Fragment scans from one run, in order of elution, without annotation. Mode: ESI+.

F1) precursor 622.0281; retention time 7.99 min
m/z 146.1139   8; 175.1351   7; 226.9151   6; 229.9128   5; 251.8564   7; 265.9464   9; 287.9463   6; 289.9407   6; 308.0975   6; 321.9578   7; 322.7538   8; 330.8710   11; 331.9471   6; 334.9905   10; 384.7430   6; 393.9475   5; 393.9799   8; 403.0349   6; 410.4727   8; 411.2608   9; 411.7314   6; 451.7460   7; 455.9965   11; 472.6964   6; 475.7355   11; 480.0505   6; 521.8544   7; 549.1343   7; 558.0346   8; 558.0892   7; 569.8329   10; 600.0742   7; 605.7747   9; 619.3646   17; 619.4647   10; 622.0316   100.

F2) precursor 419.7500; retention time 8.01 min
m/z 86.0968   35; 112.9899   12; 124.9993   17; 140.9836   29; 143.0410   13; 157.0251   12; 159.0105   14; 163.0144   14; 174.9820   12; 176.9975   16; 179.0175   22; 181.0183   13; 184.0744   100; 189.0110   25; 192.9983   16; 195.0702   12; 220.9980   12; 223.0143   14; 227.0702   11; 229.0352   23; 235.0336   21; 272.9682   15; 272.9987   12; 329.3427   13; 339.2184   19; 358.1721   25; 359.1753   40; 361.1685   52; 362.1708   22; 363.1608   46; 364.1625   16; 367.1965   42; 378.2801   12; 388.1748   13; 409.2254   11; 409.2863   12.

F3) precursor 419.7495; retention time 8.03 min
m/z 86.0977   42; 100.9121   17; 125.0024   48; 132.9955   15; 137.9915   15; 155.0020   17; 157.0144   27; 163.0177   52; 174.9646   17; 174.9921   38; 176.0236   15; 181.0127   19; 184.0746   100; 185.0426   16; 187.0026   20; 203.1293   16; 204.9748   17; 205.0146   22; 209.0106   16; 213.0271   26; 229.0384   43; 249.0448   37; 250.0426   16; 254.9556   21; 258.0855   15; 263.0677   19; 283.0437   21; 283.2677   22; 312.1782   18; 358.1618   26; 359.1788   16; 361.1706   69; 362.1704   22; 369.0320   16; 399.7781   17; 412.7576   19.

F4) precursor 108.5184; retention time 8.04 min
m/z 89.0029   32; 89.9390   78; 96.0110   73; 97.0029   76; 98.0101   100.

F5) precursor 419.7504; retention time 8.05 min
m/z 86.0953   44; 133.1015   17; 163.0188   70; 167.0218   19; 169.0179   35; 177.9971   22; 181.0463   14; 184.0734   100; 186.0116   17; 189.0040   24; 199.0275   28; 211.0348   28; 215.0545   15; 223.0331   20; 225.0060   26; 229.0327   35; 235.0270   16; 238.0287   16; 239.0573   19; 243.0558   41; 252.0601   18; 255.9826   18; 266.2018   15; 267.0810   22; 302.0157   18; 339.2198   19; 355.8241   15; 358.1676   19; 359.1507   26; 361.1722   57; 363.1691   18; 386.2174   17; 390.0229   16; 394.2096   16; 416.7722   16; 419.7521   19.

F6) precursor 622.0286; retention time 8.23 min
m/z 159.1675   6; 166.9612   9; 186.9647   6; 193.0180   6; 202.8549   9; 244.9291   6; 247.1167   5; 247.9214   6; 252.9338   5; 269.9380   6; 283.3307   6; 287.6924   9; 288.9167   6; 291.2133   6; 313.3294   10; 356.4365   7; 372.1445   6; 410.7774   12; 413.9709   6; 455.9955   6; 457.2931   7; 460.7240   7; 466.6958   6; 487.2307   7; 521.4372   7; 525.6365   6; 526.9636   10; 532.0522   6; 545.5518   10; 577.0010   9; 597.1492   9; 598.7047   6; 610.1505   6; 619.2737   6; 619.3633   24; 622.0226   100.

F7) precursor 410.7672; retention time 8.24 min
m/z 86.0953   7; 96.0960   9; 145.0110   6; 147.0116   7; 149.0302   7; 155.0832   5; 163.0124   22; 167.0748   6; 173.1502   7; 175.0299   8; 177.0589   6; 181.0255   6; 185.0058   8; 201.0064   6; 216.9795   5; 224.0640   5; 243.0541   5; 247.9362   9; 255.0838   9; 261.1189   8; 266.2766   9; 329.9558   7; 331.2109   10; 338.7417   7; 342.1601   7; 343.0779   9; 343.1995   44; 344.1955   13; 345.8156   6; 354.8013   6; 361.1710   11; 361.2100   26; 362.2076   7; 363.1878   7; 398.0517   9; 410.7651   100.

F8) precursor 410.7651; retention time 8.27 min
m/z 81.0688   6; 85.1011   5; 95.0852   7; 125.0034   24; 144.9965   7; 147.0355   5; 154.9439   5; 163.0152   14; 181.0268   13; 183.0303   6; 184.0711   6; 206.0653   5; 209.9561   5; 230.0774   7; 232.0786   6; 233.1269   5; 241.0784   7; 244.2650   9; 261.2615   6; 310.3065   5; 314.7801   5; 331.2201   7; 335.0667   10; 337.2129   5; 342.8170   5; 343.1433   5; 343.1954   100; 344.2027   18; 353.2883   8; 361.2043   51; 362.1538   7; 390.1955   5; 391.3398   6; 395.1906   7; 408.3282   6; 410.7633   83.

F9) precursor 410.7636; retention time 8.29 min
m/z 80.9488   4; 86.0982   5; 163.0161   27; 181.0209   12; 183.1050   5; 184.0760   5; 187.0247   4; 189.0045   7; 195.0752   6; 197.0853   5; 198.9635   4; 225.0328   4; 233.9453   11; 281.1096   4; 283.2510   5; 287.1238   7; 302.8742   7; 305.8804   6; 317.1659   6; 326.8365   5; 331.8201   4; 339.1533   5; 340.9099   5; 343.1951   100; 343.2462   4; 344.2074   5; 357.1964   7; 358.1886   4; 361.1426   5; 361.2079   36; 362.2208   10; 363.3159   6; 366.9768   6; 371.7718   6; 392.2670   5; 410.7635   41.

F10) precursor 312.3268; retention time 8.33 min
m/z 139.9843   8; 200.0834   16; 220.8682   8; 242.2900   11; 270.2832   8; 279.1677   14; 310.2474   9; 312.3226   100.

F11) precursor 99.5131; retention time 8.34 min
m/z 88.0053   13; 88.5060   17; 97.0114   40; 98.0087   31; 99.5142   100.

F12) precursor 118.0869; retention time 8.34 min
m/z 76.9342   5; 99.9353   7; 112.9528   4; 118.0883   100.

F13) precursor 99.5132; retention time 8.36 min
m/z 79.0009   16; 88.0040   15; 92.9511   6; 96.0117   14; 97.0099   100.

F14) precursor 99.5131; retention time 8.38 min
m/z 78.9979   19; 85.9165   14; 88.0056   48; 88.0250   18; 96.0107   22; 97.0105   100; 98.0090   20.

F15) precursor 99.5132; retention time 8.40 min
m/z 79.0212   24; 87.9950   25; 88.0049   29; 97.0099   100; 98.0088   58.

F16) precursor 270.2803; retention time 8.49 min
m/z 83.0837   8; 97.1000   6; 132.9763   5; 183.0256   6; 197.1294   5; 208.1460   6; 232.9903   6; 242.9040   6; 247.0805   5; 253.2220   4; 263.9507   6; 270.2827   100.

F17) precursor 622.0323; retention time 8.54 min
m/z 80.9505   8; 104.1058   8; 174.9911   8; 184.0301   8; 184.0792   19; 184.9587   9; 189.0629   10; 236.9472   9; 263.9402   9; 271.9369   10; 271.9713   8; 277.8398   8; 282.0121   11; 284.8289   12; 294.0083   10; 317.8653   10; 357.2220   9; 391.9759   8; 409.7898   8; 410.7250   8; 441.0917   8; 465.6682   8; 477.9826   11; 503.7025   9; 507.3252   8; 536.6711   9; 537.6588   11; 537.7950   12; 563.6288   11; 572.0790   8; 572.6176   8; 574.5125   11; 601.5448   11; 604.0696   8; 620.3875   16; 622.0280   100.

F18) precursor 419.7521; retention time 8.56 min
m/z 86.0973   55; 119.0507   23; 125.0002   50; 137.1376   17; 140.9835   24; 144.0115   18; 153.0188   20; 155.0003   40; 157.0137   21; 163.0125   24; 166.9899   20; 168.9972   17; 181.0201   21; 184.0733   100; 185.0153   21; 187.0258   26; 189.0491   19; 194.0199   20; 205.0347   23; 211.0322   23; 215.0530   23; 218.0124   30; 221.0530   17; 234.9573   29; 252.0474   24; 254.0479   31; 268.0721   19; 293.1364   40; 309.0932   20; 313.2062   18; 345.6936   18; 361.1594   27; 363.1569   31; 369.2109   46; 373.2149   24; 394.1994   21.

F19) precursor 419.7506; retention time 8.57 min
m/z 81.0689   20; 86.0955   53; 110.1069   16; 119.0827   15; 131.0063   16; 155.0005   17; 170.9997   21; 174.9890   17; 176.9883   19; 183.0289   19; 188.9871   18; 191.0003   37; 195.0688   42; 205.0283   16; 207.0681   20; 209.0328   17; 209.0888   17; 215.0215   26; 223.1232   18; 227.0013   24; 229.0346   45; 231.0219   17; 232.0351   19; 241.0453   15; 247.1068   30; 249.0490   17; 250.0510   20; 253.8050   18; 265.0488   18; 305.1093   17; 315.0335   22; 358.1674   25; 359.1785   47; 361.1670   100; 369.2160   23; 376.2325   25.

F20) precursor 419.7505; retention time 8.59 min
m/z 86.0984   83; 89.0586   32; 124.9970   25; 143.0011   23; 159.0340   26; 161.0626   37; 163.9876   24; 173.9935   28; 174.9883   23; 181.0257   62; 183.9958   51; 184.0719   100; 185.0750   25; 192.0062   32; 197.0501   31; 203.0243   34; 207.0770   37; 211.0069   26; 215.0212   36; 219.0338   27; 223.0146   40; 229.0349   34; 233.0736   28; 236.0319   32; 266.0931   47; 267.0698   24; 268.0929   31; 277.0690   25; 316.8710   31; 327.0713   26; 347.2023   42; 355.8964   24; 363.1788   42; 393.3260   34; 410.2979   33; 417.7773   26.

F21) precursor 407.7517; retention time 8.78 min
m/z 115.9655   19; 124.9968   32; 131.9715   22; 153.0020   21; 159.0264   17; 163.0120   31; 164.0050   18; 167.0341   25; 169.0182   17; 181.0256   34; 184.0754   98; 185.0482   41; 189.0053   18; 190.9131   17; 193.0004   19; 194.9977   18; 207.0744   19; 225.0473   18; 228.9389   26; 231.0331   18; 239.0210   20; 240.1059   29; 241.0599   19; 258.0067   25; 260.0158   20; 264.2690   19; 272.9792   33; 335.1553   40; 337.1700   100; 338.1693   60; 339.1649   32; 343.1949   27; 352.1813   28; 356.2883   19; 356.7943   21; 360.3167   35.

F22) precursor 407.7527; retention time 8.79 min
m/z 86.0970   23; 109.1040   7; 124.9992   23; 155.0000   9; 174.9889   13; 176.9889   13; 183.0330   7; 184.0729   21; 185.0287   11; 188.9780   8; 189.0076   35; 195.0521   15; 197.0475   7; 212.0357   7; 258.0050   14; 258.1159   8; 265.2675   8; 267.0563   9; 268.8147   8; 300.0327   7; 309.1342   10; 311.0371   10; 331.1418   8; 334.1739   23; 335.1602   20; 337.1670   100; 338.1697   18; 339.1592   16; 343.1472   13; 352.1804   16; 361.2153   16; 366.9317   7; 380.7171   17; 397.3320   7; 398.7074   9; 407.7538   29.

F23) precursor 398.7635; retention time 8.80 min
m/z 86.0991   15; 117.9605   26; 126.9681   10; 163.0112   15; 174.9903   8; 175.1443   9; 184.0689   10; 198.9662   9; 265.9011   7; 276.0342   7; 280.8213   9; 285.0914   8; 312.0589   7; 318.8143   7; 319.1391   7; 319.1935   16; 331.2207   27; 333.8264   12; 336.7232   8; 337.1085   7; 337.2067   100; 338.2153   28; 339.2200   8; 349.2767   9; 352.8171   10; 353.8365   12; 355.0589   6; 355.2177   18; 358.8353   8; 361.2280   15; 367.2677   6; 369.2005   15; 370.1939   8; 374.8032   6; 384.3150   9; 398.7643   65.

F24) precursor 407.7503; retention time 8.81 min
m/z 83.0888   8; 86.0967   13; 130.9990   12; 158.9674   8; 163.0099   23; 164.9957   10; 165.0209   11; 167.0006   13; 169.9874   8; 174.9918   18; 175.0287   10; 180.9793   8; 184.0730   62; 186.9828   11; 196.9856   8; 207.0658   13; 211.0051   8; 211.0286   11; 223.0927   14; 239.0532   18; 241.0560   10; 243.0553   8; 246.0753   8; 253.0838   9; 264.2718   15; 307.2122   8; 334.1704   27; 335.0609   8; 335.1479   9; 337.1674   100; 338.1725   17; 339.1687   14; 341.1630   8; 353.1946   8; 378.7157   11; 407.7457   31.

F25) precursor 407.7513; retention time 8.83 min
m/z 86.0960   28; 97.0559   8; 124.9996   17; 140.9857   20; 147.0162   10; 150.9753   9; 157.0137   9; 163.0178   16; 168.9749   12; 171.0110   8; 173.0168   10; 175.9950   9; 181.0129   12; 184.0746   31; 185.0149   16; 190.0044   11; 192.9974   9; 203.0237   8; 204.0310   9; 204.0490   8; 211.0257   12; 216.0668   9; 243.0615   16; 251.0438   8; 262.2536   14; 264.2812   8; 267.0954   9; 278.0175   8; 297.1487   9; 334.1692   25; 337.1674   100; 338.1760   30; 339.1664   28; 352.1874   11; 398.3393   13; 406.1696   8.

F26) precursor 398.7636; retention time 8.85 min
m/z 86.0953   6; 115.9658   11; 126.0051   6; 133.9762   5; 137.0185   6; 140.9906   7; 163.0167   9; 166.0699   8; 178.0235   7; 184.0738   11; 201.1175   6; 216.9773   6; 244.1029   9; 269.1901   5; 289.9535   6; 299.0505   9; 313.2088   8; 319.1951   42; 320.2094   12; 325.2086   6; 328.7774   6; 332.8196   8; 337.1612   7; 337.2050   100; 338.2164   7; 340.2361   8; 352.8385   6; 354.7889   7; 356.1919   10; 356.2277   8; 356.8414   6; 359.8195   8; 360.1424   7; 369.7644   8; 370.7772   6; 398.7618   48.

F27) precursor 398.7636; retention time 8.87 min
m/z 110.9772   6; 115.9643   11; 117.9600   10; 118.9200   4; 124.9900   5; 130.9756   4; 133.9762   6; 143.0093   6; 153.0229   5; 157.0295   5; 159.0467   8; 161.0133   5; 163.0072   5; 167.0412   5; 184.0674   9; 203.0730   6; 240.2354   4; 258.0470   6; 311.9725   4; 313.2161   14; 319.1973   22; 320.2125   15; 322.8340   5; 326.3554   7; 327.7967   5; 329.0190   5; 337.2047   100; 338.2139   43; 351.8263   5; 355.1683   6; 355.2195   7; 355.8288   6; 361.2346   4; 366.7525   5; 373.9322   5; 398.7643   49.

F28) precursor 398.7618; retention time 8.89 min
m/z 86.0920   6; 101.0681   5; 117.9581   5; 145.1029   6; 161.1334   7; 163.0139   19; 171.0332   10; 175.0770   6; 178.1647   8; 181.0253   11; 184.0768   9; 197.0543   6; 203.1198   7; 216.9848   6; 229.1096   9; 239.0907   6; 246.9900   7; 258.1277   5; 284.0322   7; 305.7950   5; 319.1906   36; 331.2158   13; 334.8405   9; 336.0621   8; 337.2033   100; 338.2022   27; 338.3886   6; 351.8311   16; 353.8324   5; 355.1615   5; 355.2212   21; 355.8076   8; 361.8268   6; 369.2033   6; 378.2167   7; 398.7609   94.

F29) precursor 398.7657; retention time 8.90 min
m/z 82.9816   4; 86.0981   13; 115.9633   13; 125.0015   5; 135.0502   6; 153.9791   4; 163.0207   8; 180.9389   6; 180.9645   4; 181.0250   5; 252.1038   5; 265.2686   4; 280.1545   5; 295.1450   4; 319.1540   8; 319.2091   20; 320.2095   6; 330.7893   5; 331.1901   6; 331.2281   13; 332.2192   10; 333.8240   7; 337.2059   100; 338.1737   5; 338.2050   8; 339.2100   5; 351.8327   5; 355.2147   22; 356.2227   5; 356.8257   6; 357.8008   4; 360.2269   5; 398.7657   59.

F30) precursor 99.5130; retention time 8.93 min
m/z 74.9402   13; 88.0024   9; 88.0246   22; 97.0103   100; 97.0452   7; 98.0089   23.

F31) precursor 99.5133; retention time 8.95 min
m/z 88.0033   21; 88.0240   10; 97.0106   100; 98.0085   8.

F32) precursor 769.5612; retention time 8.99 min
m/z 83.0879   3; 86.0985   3; 125.0005   2; 145.1002   3; 146.9833   16; 161.1286   2; 172.1236   4; 183.1782   2; 184.0753   100; 185.0733   8; 186.0773   3; 190.0185   3; 310.3058   3; 341.3086   9; 360.1678   3; 381.0312   3; 418.8394   2; 441.2448   3; 442.2397   2; 465.1597   3; 575.4960   3; 597.5082   6; 624.5021   3; 627.3761   3; 627.4583   4; 627.5370   52; 628.5332   12; 629.5492   9; 721.4734   10; 722.4794   3; 757.3596   2; 758.5670   22; 759.5793   23; 760.5740   3; 767.5746   3; 769.5626   12.

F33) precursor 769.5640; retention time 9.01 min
m/z 81.0716   4; 98.0966   3; 117.0910   3; 124.9980   4; 133.0970   5; 146.9836   15; 147.9827   4; 175.1133   6; 175.1548   3; 181.0289   3; 184.0732   100; 185.0773   12; 204.0682   4; 269.2236   4; 310.3085   3; 329.1660   8; 341.3113   10; 342.3036   3; 395.3205   4; 437.2996   4; 468.7508   4; 575.4958   3; 597.4869   3; 598.4793   7; 627.5355   37; 628.5297   16; 631.7255   4; 675.9862   4; 705.6650   7; 721.4614   4; 721.4809   4; 729.3967   4; 745.9521   3; 758.5714   35; 759.5714   13; 760.5792   6.

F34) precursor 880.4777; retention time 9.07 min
m/z 103.1003   5; 104.1029   6; 115.9619   3; 125.0916   3; 146.9807   3; 176.1251   4; 206.0544   4; 222.9629   4; 260.9004   3; 283.0117   3; 284.0020   8; 289.9874   4; 303.9861   5; 305.9831   56; 306.9847   12; 398.7599   4; 452.9108   3; 476.0948   4; 478.3206   6; 526.3762   5; 569.8938   3; 575.5082   12; 577.5355   4; 625.5524   5; 627.5714   4; 658.1432   3; 722.4730   3; 728.8220   3; 735.4757   3; 740.6470   4; 777.5627   3; 877.4922   4; 877.6563   3; 878.4675   6; 878.5311   4; 880.4760   100.

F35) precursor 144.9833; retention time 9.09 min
m/z 103.0643   10; 104.9602   9; 114.9554   10; 117.9559   10; 117.9730   9; 118.9660   8; 119.9749   10; 120.9679   14; 121.9659   100; 127.9826   10; 135.9726   5; 144.9799   62.

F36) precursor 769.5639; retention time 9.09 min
m/z 117.0568   5; 121.0973   6; 124.9981   4; 146.9770   12; 184.0731   100; 185.0779   6; 186.0816   4; 208.0194   4; 261.1843   7; 303.0118   4; 341.3020   15; 342.3147   4; 365.9697   4; 386.7342   4; 387.2452   4; 524.3340   4; 575.4971   6; 579.4443   4; 597.4593   5; 597.5031   7; 598.4771   6; 599.5025   6; 603.5300   5; 627.5352   52; 628.5374   21; 629.4965   5; 629.5352   11; 721.4941   5; 758.5012   5; 758.5679   41; 759.5670   21; 760.5673   6; 766.0100   4; 766.5724   6; 767.5850   5; 769.5609   14.

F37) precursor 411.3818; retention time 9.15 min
m/z 86.0992   28; 109.1016   100; 110.1008   27; 124.9988   13; 127.1146   70; 128.1095   14; 132.9950   19; 154.9856   12; 155.0259   12; 155.1693   13; 157.0287   12; 169.0359   13; 171.0046   12; 174.9984   11; 184.0712   48; 191.0039   22; 199.0291   12; 205.0139   13; 215.0345   13; 219.0372   23; 224.0037   13; 226.0355   12; 227.0341   17; 240.0597   12; 241.0506   24; 243.0527   15; 265.0846   14; 332.6502   22; 337.1607   18; 337.2067   14; 338.1865   25; 339.1661   72; 341.1534   17; 362.1999   16; 368.3861   12; 408.7446   16.

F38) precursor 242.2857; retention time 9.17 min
m/z 85.1013   14; 99.1318   7; 185.1309   6; 225.1144   6; 242.2876   100.

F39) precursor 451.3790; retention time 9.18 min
m/z 135.0054   11; 139.9917   10; 184.0701   9; 190.9064   7; 190.9972   5; 192.0105   7; 193.0227   11; 199.0047   9; 203.0040   14; 208.0692   6; 222.9672   7; 253.0713   9; 258.8952   8; 287.8270   7; 317.9060   8; 318.0605   8; 321.1159   8; 321.8099   13; 324.0070   7; 336.1883   7; 337.1713   11; 339.9616   13; 357.9724   11; 360.3408   10; 369.1500   6; 381.0092   6; 388.1465   5; 413.2141   7; 413.2593   5; 429.2271   7; 442.2129   4; 447.7174   9; 448.7176   13; 449.0602   7; 449.3016   9; 451.3804   100.

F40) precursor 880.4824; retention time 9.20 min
m/z 102.0928   5; 146.9845   6; 184.0772   14; 220.9425   6; 246.9160   6; 259.1011   4; 269.0067   8; 270.0170   4; 288.1281   4; 303.9832   4; 305.9811   100; 306.9884   11; 308.9885   5; 318.0974   4; 376.0365   5; 451.3168   9; 451.3760   32; 452.3862   6; 466.2303   4; 496.2123   4; 502.3349   18; 512.2068   4; 576.5114   5; 604.5427   5; 608.8917   5; 623.5021   5; 643.4227   4; 761.8962   8; 780.5380   4; 801.4147   4; 806.8592   4; 845.5183   4; 859.5107   11; 862.4865   5; 878.4993   6; 880.4799   100.

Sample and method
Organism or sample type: Mus musculus
Instrument: maXis
Sample: material: serum; treatment: poly I:C, no Streptococcus
Project: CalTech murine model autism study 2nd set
